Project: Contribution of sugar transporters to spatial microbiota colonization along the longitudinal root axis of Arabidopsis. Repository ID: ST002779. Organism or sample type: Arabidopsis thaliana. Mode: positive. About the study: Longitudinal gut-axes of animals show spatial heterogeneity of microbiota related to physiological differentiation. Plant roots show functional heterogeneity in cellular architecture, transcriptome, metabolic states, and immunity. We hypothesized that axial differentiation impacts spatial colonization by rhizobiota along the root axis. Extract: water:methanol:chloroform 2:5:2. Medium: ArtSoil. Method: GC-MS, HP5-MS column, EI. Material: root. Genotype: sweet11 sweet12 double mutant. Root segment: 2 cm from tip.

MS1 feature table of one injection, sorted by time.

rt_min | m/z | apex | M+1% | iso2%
14.01 | 119.0 | 1.9e3 | - | -
14.01 | 156.0 | 1.8e3 | - | -
14.01 | 71.0 | 1.7e3 | - | -
14.01 | 331.0 | 1.5e3 | 34 | -
14.01 | 134.9 | 1.5e3 | - | -
14.07 | 242.1 | 1.4e3 | - | -
14.08 | 243.1 | 1.3e3 | - | -
14.08 | 83.0 | 1.4e3 | - | -
14.08 | 132.0 | 8.9e3 | - | -
14.08 | 129.0 | 7.6e3 | - | -
14.08 | 145.0 | 5.1e3 | - | -
14.08 | 160.1 | 2.9e3 | - | -
14.08 | 201.1 | 2.3e3 | - | -
14.08 | 241.1 | 1.6e3 | - | -
14.08 | 98.0 | 1.5e3 | - | -
14.09 | 300.2 | 1.9e3 | - | -
14.09 | 97.0 | 1.7e3 | - | -
14.09 | 257.1 | 1.6e3 | - | -
14.09 | 81.0 | 1.4e3 | - | -
14.09 | 204.0 | 2.6e3 | - | -
14.09 | 95.0 | 1.3e3 | - | -
14.10 | 195.0 | 1.7e3 | - | -
14.10 | 111.0 | 1.6e3 | - | -
14.10 | 208.0 | 1.5e3 | - | -
14.10 | 217.1 | 7.3e3 | - | -
14.10 | 189.0 | 2.9e3 | - | -
14.10 | 193.0 | 2.7e3 | - | -
14.10 | 96.0 | 1.6e3 | - | -
14.10 | 110.0 | 1.3e3 | - | -
14.11 | 194.1 | 5.6e3 | - | -
14.11 | 179.0 | 4.5e3 | 23 | 18
14.11 | 191.0 | 3.8e3 | - | -
14.11 | 178.0 | 3.0e3 | - | -
14.11 | 115.0 | 2.4e3 | - | -
14.11 | 119.0 | 4.5e3 | - | -
14.11 | 218.1 | 4.5e3 | - | -
14.11 | 91.0 | 2.4e3 | - | -
14.11 | 192.0 | 2.3e3 | - | -
14.11 | 165.0 | 1.8e3 | - | -
14.11 | 223.0 | 1.6e3 | - | -
14.11 | 219.1 | 3.3e3 | - | -
14.11 | 203.0 | 1.7e3 | - | -
14.11 | 231.1 | 1.7e3 | - | -
14.12 | 333.1 | 5.6e3 | 31 | 19
14.12 | 294.0 | 1.3e3 | - | -
14.12 | 292.1 | 5.5e3 | - | -
14.12 | 305.1 | 2.2e3 | - | -
14.12 | 293.1 | 1.9e3 | - | -
14.13 | 277.1 | 1.4e3 | - | -
14.18 | 71.1 | 2.1e3 | - | -
14.19 | 85.1 | 2.3e3 | - | -
14.20 | 174.1 | 3.8e3 | - | -
14.20 | 316.1 | 3.3e3 | 31 | 25
14.20 | 173.0 | 2.4e3 | - | -
14.27 | 379.1 | 1.7e3 | 37 | 25
14.27 | 102.0 | 2.3e3 | - | -
14.28 | 191.0 | 5.2e3 | - | -
14.28 | 72.1 | 5.0e3 | - | -
14.28 | 216.0 | 3.1e3 | - | -
14.28 | 135.0 | 2.1e3 | - | -
14.28 | 347.1 | 1.7e3 | - | -
14.28 | 378.1 | 1.6e3 | - | -
14.28 | 242.0 | 1.4e3 | - | -
14.28 | 303.1 | 1.4e3 | - | -
14.28 | 189.0 | 7.1e3 | - | -
14.28 | 101.0 | 7.1e3 | - | -
14.28 | 130.0 | 6.6e3 | - | -
14.28 | 172.1 | 6.1e3 | - | -
14.28 | 176.0 | 5.7e3 | - | -
14.28 | 156.1 | 4.5e3 | - | -
14.28 | 134.0 | 3.9e3 | - | -
14.28 | 264.1 | 3.7e3 | - | -
14.28 | 200.0 | 3.2e3 | - | -
14.28 | 219.0 | 3.0e3 | - | -
14.28 | 215.0 | 2.9e3 | - | -
14.28 | 115.0 | 2.7e3 | - | -
14.28 | 132.0 | 2.7e3 | - | -
14.28 | 332.1 | 2.5e3 | - | -
14.28 | 272.0 | 2.5e3 | - | -
14.28 | 145.0 | 2.3e3 | - | -
14.28 | 61.0 | 2.0e3 | - | -
14.28 | 234.0 | 1.9e3 | - | -
14.28 | 184.0 | 1.9e3 | - | -
14.28 | 71.0 | 1.8e3 | - | -
14.28 | 155.0 | 1.8e3 | - | -
14.28 | 206.0 | 1.7e3 | - | -
14.28 | 87.0 | 1.7e3 | - | -
14.28 | 201.0 | 1.7e3 | - | -
14.28 | 259.0 | 1.5e3 | - | -
14.28 | 302.0 | 1.4e3 | - | -
14.28 | 289.0 | 1.4e3 | - | -
14.28 | 262.0 | 1.3e3 | - | -
14.28 | 177.0 | 1.3e3 | - | -
14.29 | 143.0 | 9.3e3 | - | -
14.29 | 247.1 | 7.2e3 | - | -
14.29 | 116.0 | 5.7e3 | - | -
14.29 | 205.1 | 5.7e3 | - | -
14.29 | 204.1 | 5.1e3 | - | -
14.29 | 218.1 | 4.5e3 | - | -
14.29 | 230.1 | 3.9e3 | - | -
14.29 | 258.1 | 3.9e3 | - | -
14.29 | 288.1 | 3.5e3 | - | -
14.29 | 214.0 | 3.4e3 | - | -
14.29 | 163.0 | 3.4e3 | 21 | -
14.29 | 257.0 | 3.2e3 | - | -
14.29 | 244.0 | 3.0e3 | - | -
14.29 | 228.0 | 2.7e3 | - | -
14.29 | 248.1 | 2.6e3 | - | -
14.29 | 190.0 | 2.5e3 | - | -
14.29 | 99.0 | 2.3e3 | - | -
14.29 | 113.0 | 2.2e3 | - | -
14.29 | 229.0 | 2.2e3 | - | -
14.29 | 261.0 | 2.0e3 | - | -
14.29 | 406.1 | 1.9e3 | - | -
14.29 | 186.0 | 1.9e3 | - | -
14.29 | 422.1 | 1.9e3 | 35 | 19
14.29 | 150.0 | 1.8e3 | - | -
14.29 | 192.0 | 1.7e3 | - | -
14.29 | 226.0 | 1.6e3 | - | -
14.29 | 171.0 | 1.5e3 | - | -
14.29 | 304.0 | 1.5e3 | - | -
14.29 | 86.0 | 1.5e3 | - | -
14.29 | 161.0 | 1.4e3 | - | -
14.29 | 169.0 | 1.4e3 | - | -
14.29 | 235.0 | 1.4e3 | - | -
14.29 | 307.1 | 1.3e3 | - | -
14.29 | 346.1 | 1.3e3 | - | -
14.29 | 188.1 | 3.3e3 | - | -
14.29 | 128.0 | 2.2e3 | - | -
14.29 | 203.0 | 2.0e3 | - | -
14.29 | 144.0 | 2.0e3 | - | -
14.29 | 83.0 | 1.9e3 | - | -
14.29 | 361.1 | 1.5e3 | - | -
14.29 | 333.1 | 1.4e3 | 34 | -
14.29 | 301.0 | 1.3e3 | - | -
14.30 | 256.0 | 2.3e3 | - | -
14.30 | 357.1 | 1.4e3 | - | -
14.31 | 299.0 | 1.3e3 | - | -
14.31 | 275.1 | 2.4e3 | - | -
14.32 | 210.9 | 3.7e3 | - | -
14.32 | 160.0 | 1.7e3 | - | -
14.33 | 227.0 | 1.6e3 | - | -
14.33 | 308.1 | 1.3e3 | - | -
14.36 | 192.0 | 1.7e3 | - | -
14.36 | 249.1 | 1.6e3 | - | -
14.37 | 279.1 | 3.4e3 | 32 | -
14.38 | 369.0 | 1.3e3 | - | -
14.39 | 281.0 | 3.4e3 | - | -
14.39 | 295.0 | 2.6e3 | - | -
14.39 | 221.0 | 6.8e3 | 26 | 17
14.39 | 247.0 | 4.1e3 | - | -
14.39 | 175.0 | 3.2e3 | - | -
14.39 | 159.0 | 1.6e3 | - | -
14.39 | 270.0 | 1.5e3 | - | -
14.39 | 243.1 | 3.0e3 | - | -
14.39 | 242.0 | 2.8e3 | - | -
14.39 | 271.0 | 1.7e3 | - | -
14.40 | 335.1 | 3.6e3 | 33 | 18
14.40 | 218.0 | 2.4e3 | - | -
14.40 | 191.0 | 4.1e3 | - | -
14.41 | 204.1 | 6.2e3 | - | -
14.42 | 345.1 | 2.4e3 | 35 | -
14.43 | 326.9 | 1.6e3 | 34 | -
14.44 | 156.0 | 1.7e3 | - | -
14.44 | 405.0 | 1.5e3 | 41 | 24
14.44 | 228.1 | 7.7e3 | 23 | -
14.44 | 213.1 | 2.9e3 | - | -
14.47 | 110.0 | 1.4e3 | - | -
14.48 | 179.0 | 3.5e3 | - | -
14.48 | 71.1 | 3.8e3 | - | -
14.48 | 85.1 | 3.7e3 | - | -
14.50 | 231.0 | 2.3e3 | - | -
14.50 | 245.1 | 5.8e3 | - | -
14.50 | 89.0 | 3.4e3 | - | -
14.50 | 258.0 | 1.4e3 | - | -
14.51 | 129.0 | 5.8e3 | - | -
14.51 | 246.0 | 2.9e3 | - | -
14.51 | 288.1 | 1.6e3 | - | -
14.51 | 175.9 | 1.3e3 | - | -
14.52 | 202.0 | 1.6e3 | - | -
14.53 | 172.0 | 3.0e3 | - | -
14.53 | 277.1 | 6.6e3 | 32 | -
14.53 | 204.1 | 4.8e3 | - | -
14.53 | 242.0 | 1.9e3 | - | -
14.53 | 141.0 | 1.3e3 | - | -
14.53 | 364.2 | 4.4e3 | 33 | 18
14.53 | 291.0 | 1.6e3 | - | -
14.54 | 263.0 | 1.9e3 | - | -
14.54 | 335.1 | 3.4e3 | 33 | -
14.58 | 365.2 | 4.7e3 | 37 | 18
14.58 | 233.1 | 1.9e3 | - | -
14.58 | 321.1 | 1.6e3 | 23 | -
14.59 | 305.1 | 9.7e3 | 32 | -
14.59 | 220.0 | 5.3e3 | - | -
14.59 | 89.0 | 4.1e3 | - | -
14.59 | 301.1 | 2.5e3 | - | -
14.59 | 271.0 | 1.9e3 | - | -
14.59 | 177.0 | 1.4e3 | - | -
14.59 | 129.0 | 8.7e3 | - | -
14.59 | 221.0 | 3.8e3 | - | -
14.59 | 435.2 | 3.7e3 | 40 | 14
14.59 | 361.1 | 2.3e3 | - | -
14.59 | 345.1 | 2.1e3 | - | -
14.59 | 163.0 | 1.9e3 | - | -
14.59 | 227.0 | 1.9e3 | - | -
14.59 | 375.1 | 1.9e3 | - | -
14.59 | 291.1 | 1.7e3 | - | -
14.59 | 111.0 | 1.3e3 | - | -
14.59 | 191.0 | 9.6e3 | 17 | -
14.59 | 102.0 | 8.8e3 | - | -
14.59 | 319.1 | 6.8e3 | 31 | -
14.59 | 335.1 | 5.9e3 | 26 | 9
14.59 | 200.1 | 4.8e3 | - | -
14.59 | 230.1 | 4.7e3 | - | -
14.59 | 229.0 | 4.6e3 | - | -
14.59 | 134.0 | 4.3e3 | - | -
14.59 | 160.0 | 3.9e3 | - | -
14.59 | 155.0 | 3.8e3 | - | -
14.59 | 145.0 | 2.9e3 | - | -
14.59 | 169.0 | 2.8e3 | - | -
14.59 | 118.0 | 2.7e3 | - | -
14.59 | 87.0 | 2.7e3 | - | -
14.59 | 197.0 | 2.6e3 | - | -
14.59 | 105.0 | 2.5e3 | - | -
14.59 | 185.0 | 2.4e3 | - | -
14.59 | 113.0 | 2.3e3 | - | -
14.59 | 299.1 | 2.0e3 | - | -
14.59 | 61.0 | 1.9e3 | - | -
14.59 | 269.0 | 1.9e3 | - | -
14.59 | 273.0 | 1.9e3 | - | -
14.59 | 272.0 | 1.8e3 | - | -
14.59 | 98.0 | 1.7e3 | - | -
14.60 | 159.0 | 1.0e4 | - | -
14.60 | 246.1 | 9.4e3 | - | -
14.60 | 203.1 | 8.8e3 | - | -
14.60 | 115.1 | 8.7e3 | - | -
14.60 | 242.1 | 8.7e3 | - | -
14.60 | 158.0 | 8.2e3 | - | -
14.60 | 143.0 | 8.1e3 | - | -
14.60 | 215.1 | 7.7e3 | - | -
14.60 | 260.1 | 7.6e3 | - | -
14.60 | 318.1 | 7.6e3 | - | -
14.60 | 175.0 | 6.6e3 | - | -
14.60 | 186.1 | 6.4e3 | - | -
14.60 | 86.0 | 6.3e3 | - | -
14.60 | 231.1 | 5.9e3 | - | -
14.60 | 315.1 | 5.9e3 | - | -
14.60 | 84.0 | 5.8e3 | - | -
14.60 | 329.1 | 5.5e3 | - | -
14.60 | 302.1 | 5.5e3 | - | -
14.60 | 257.1 | 5.1e3 | - | -
14.60 | 314.1 | 4.9e3 | - | -
14.60 | 70.0 | 4.7e3 | - | -
14.60 | 303.1 | 4.2e3 | - | -
14.60 | 216.0 | 4.1e3 | - | -
14.60 | 114.0 | 4.1e3 | - | -
14.60 | 85.0 | 4.0e3 | - | -
14.60 | 142.0 | 3.5e3 | - | -
14.60 | 285.1 | 3.5e3 | - | -
14.60 | 144.0 | 3.5e3 | - | -
14.60 | 228.0 | 3.4e3 | - | -
14.60 | 156.0 | 3.2e3 | - | -
14.60 | 71.0 | 3.1e3 | - | -
14.60 | 214.0 | 2.9e3 | - | -
14.60 | 241.0 | 2.9e3 | - | -
14.60 | 208.0 | 2.7e3 | - | -
14.60 | 213.1 | 2.7e3 | - | -
14.60 | 135.0 | 2.6e3 | - | -
14.60 | 170.1 | 2.3e3 | - | -
14.60 | 161.0 | 2.3e3 | - | -
14.60 | 341.0 | 2.2e3 | - | -
14.60 | 304.1 | 2.1e3 | - | -
14.60 | 128.0 | 2.0e3 | - | -
14.60 | 286.1 | 1.9e3 | - | -
14.60 | 176.0 | 1.8e3 | - | -
14.60 | 270.0 | 1.7e3 | - | -
14.60 | 290.1 | 1.6e3 | - | -
14.60 | 374.1 | 1.5e3 | - | -
14.60 | 240.0 | 1.4e3 | - | -
14.60 | 284.1 | 1.3e3 | - | -
14.60 | 288.1 | 7.1e3 | - | -
14.60 | 277.1 | 5.9e3 | - | -
14.60 | 199.0 | 3.7e3 | - | -
14.60 | 104.0 | 3.4e3 | - | -
14.60 | 289.1 | 3.3e3 | - | -
14.60 | 141.0 | 3.3e3 | - | -
14.60 | 198.0 | 3.2e3 | - | -
14.60 | 119.0 | 2.5e3 | - | -
14.60 | 278.1 | 2.2e3 | - | -
14.60 | 232.0 | 2.2e3 | - | -
14.60 | 256.0 | 1.9e3 | - | -
14.61 | 364.2 | 3.9e3 | - | -
14.64 | 404.2 | 3.9e3 | - | -
14.64 | 405.1 | 2.0e3 | - | -
14.64 | 503.2 | 8.8e3 | 50 | 29
14.64 | 403.2 | 8.7e3 | - | -
14.64 | 402.1 | 1.7e3 | - | -
14.66 | 299.1 | 2.1e3 | - | -
14.70 | 295.0 | 1.4e3 | 33 | 22
14.74 | 180.0 | 2.4e3 | - | -
14.74 | 68.0 | 1.9e3 | - | -
14.74 | 139.0 | 1.4e3 | - | -
14.75 | 202.1 | 1.0e4 | - | -
14.75 | 270.1 | 8.2e3 | - | -
14.75 | 169.0 | 6.7e3 | - | -
14.75 | 209.0 | 5.5e3 | - | -
14.75 | 88.0 | 5.3e3 | - | -
14.75 | 214.1 | 5.0e3 | - | -
14.75 | 151.0 | 4.5e3 | - | -
14.75 | 261.1 | 4.3e3 | - | -
14.75 | 84.0 | 4.3e3 | - | -
14.75 | 170.0 | 4.2e3 | - | -
14.75 | 67.0 | 3.7e3 | - | -
14.75 | 432.2 | 3.5e3 | - | -
14.75 | 257.1 | 3.5e3 | - | -
14.75 | 271.1 | 2.9e3 | - | -
14.75 | 152.0 | 2.4e3 | - | -
14.75 | 272.0 | 2.2e3 | - | -
14.75 | 348.1 | 1.4e3 | - | -
14.75 | 184.0 | 1.4e3 | - | -
14.75 | 273.1 | 1.3e3 | - | -
14.75 | 409.2 | 1.3e3 | 37 | 20
14.75 | 464.2 | 1.1e4 | 41 | -
14.75 | 128.1 | 1.0e4 | - | -
14.75 | 116.1 | 1.0e4 | - | -
14.75 | 332.1 | 9.9e3 | - | -
14.75 | 115.0 | 9.8e3 | - | -
14.75 | 344.1 | 9.8e3 | - | -
14.75 | 245.1 | 9.0e3 | - | -
14.75 | 333.1 | 8.6e3 | - | -
14.75 | 302.1 | 8.5e3 | - | -
14.75 | 265.1 | 8.2e3 | 30 | 18
14.75 | 132.0 | 8.0e3 | - | -
14.75 | 235.1 | 7.9e3 | 28 | 22
14.75 | 268.1 | 7.6e3 | - | -
14.75 | 331.1 | 7.3e3 | - | -
14.75 | 345.1 | 6.7e3 | - | -
14.75 | 260.1 | 6.0e3 | - | -
14.75 | 99.0 | 5.7e3 | - | -
14.75 | 304.1 | 5.7e3 | - | -
14.75 | 242.1 | 5.7e3 | - | -
14.75 | 82.0 | 5.6e3 | - | -
14.75 | 448.2 | 5.3e3 | 43 | 28
14.75 | 330.1 | 5.1e3 | - | -
14.75 | 259.1 | 5.0e3 | - | -
14.75 | 144.0 | 5.0e3 | - | -
14.75 | 86.0 | 4.8e3 | - | -
14.75 | 240.1 | 4.7e3 | - | -
14.75 | 334.1 | 4.7e3 | - | -
14.75 | 87.0 | 4.5e3 | - | -
14.75 | 336.1 | 4.5e3 | 33 | 15
14.75 | 126.0 | 4.4e3 | - | -
14.75 | 290.1 | 4.2e3 | - | -
14.75 | 168.0 | 3.9e3 | - | -
14.75 | 248.1 | 3.9e3 | - | -
14.75 | 316.1 | 3.8e3 | - | -
14.75 | 85.0 | 3.7e3 | - | -
14.75 | 155.0 | 3.7e3 | - | -
14.75 | 70.0 | 3.5e3 | - | -
14.75 | 241.1 | 3.5e3 | - | -
14.75 | 554.3 | 3.5e3 | 52 | -
14.75 | 389.1 | 3.4e3 | - | -
14.75 | 303.1 | 3.4e3 | - | -
14.75 | 342.1 | 3.2e3 | - | -
14.75 | 61.0 | 3.2e3 | - | -
14.75 | 286.1 | 3.2e3 | 32 | -
14.75 | 346.1 | 3.1e3 | - | -
14.75 | 71.0 | 3.1e3 | - | -
14.75 | 196.0 | 3.0e3 | - | -
14.75 | 154.0 | 2.9e3 | - | -
14.75 | 433.2 | 2.9e3 | - | -
14.75 | 97.0 | 2.8e3 | - | -
14.75 | 254.1 | 2.5e3 | - | -
14.75 | 185.0 | 2.4e3 | - | -
14.75 | 107.0 | 2.3e3 | - | -
14.75 | 523.2 | 2.2e3 | - | -
14.75 | 434.1 | 2.2e3 | - | -
14.75 | 111.0 | 2.2e3 | - | -
14.75 | 347.1 | 2.0e3 | - | -
14.75 | 81.0 | 1.9e3 | - | -
14.75 | 182.0 | 1.7e3 | - | -
14.75 | 110.0 | 1.7e3 | - | -
14.75 | 314.1 | 1.6e3 | - | -
14.75 | 381.1 | 1.5e3 | 40 | -
14.75 | 253.0 | 1.5e3 | - | -
14.75 | 255.1 | 1.4e3 | - | -
14.75 | 394.1 | 1.4e3 | - | -
14.75 | 199.0 | 1.3e3 | - | -
14.75 | 256.1 | 8.9e3 | - | -
14.75 | 247.1 | 8.8e3 | - | -
14.75 | 358.1 | 6.8e3 | - | -
14.75 | 390.2 | 6.2e3 | - | -
14.75 | 113.0 | 6.2e3 | - | -
14.75 | 228.1 | 5.5e3 | - | -
14.75 | 188.1 | 5.1e3 | - | -
14.75 | 187.0 | 4.9e3 | - | -
14.75 | 141.0 | 4.5e3 | - | -
14.75 | 200.0 | 4.4e3 | - | -
14.75 | 176.0 | 3.7e3 | - | -
14.75 | 359.1 | 3.6e3 | - | -
